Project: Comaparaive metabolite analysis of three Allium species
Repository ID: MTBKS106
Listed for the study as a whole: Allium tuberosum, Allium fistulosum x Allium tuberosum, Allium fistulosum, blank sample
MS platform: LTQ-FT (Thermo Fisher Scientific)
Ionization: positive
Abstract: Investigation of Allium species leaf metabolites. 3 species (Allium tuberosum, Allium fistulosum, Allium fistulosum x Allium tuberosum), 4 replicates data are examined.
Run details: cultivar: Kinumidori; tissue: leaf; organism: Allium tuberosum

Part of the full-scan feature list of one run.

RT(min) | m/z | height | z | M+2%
55.99 | 553.270 | 3.3e4 | - | -
55.99 | 1217.597 | 2.9e4 | - | -
55.99 | 818.934 | 2.2e4 | - | -
56.04 | 379.039 | 1.5e4 | - | -
56.06 | 307.997 | 5.6e4 | - | -
56.19 | 816.972 | 1.7e4 | - | -
56.23 | 376.039 | 9.9e4 | - | -
56.23 | 818.999 | 4.7e4 | - | -
56.23 | 818.931 | 2.8e4 | - | -
56.23 | 415.199 | 1.9e4 | - | -
56.26 | 541.283 | 1.9e4 | - | -
56.33 | 609.314 | 2.4e4 | - | -
56.43 | 380.033 | 3.4e4 | - | -
56.55 | 265.954 | 1.1e5 | 1 | 74
56.55 | 553.932 | 3.3e4 | - | -
56.55 | 626.347 | 2.7e4 | - | -
56.55 | 415.199 | 2.6e4 | - | -
56.55 | 478.988 | 2.4e4 | - | -
56.55 | 534.939 | 2.4e4 | - | -
56.55 | 540.605 | 2.3e4 | 3 | -
56.55 | 811.942 | 2.2e4 | - | -
56.55 | 415.450 | 2.2e4 | - | -
56.55 | 829.374 | 2.0e4 | 2 | -
56.55 | 812.920 | 1.8e4 | - | -
56.55 | 811.891 | 1.7e4 | - | -
56.55 | 810.483 | 1.5e4 | - | -
56.65 | 236.185 | 4.4e4 | - | -
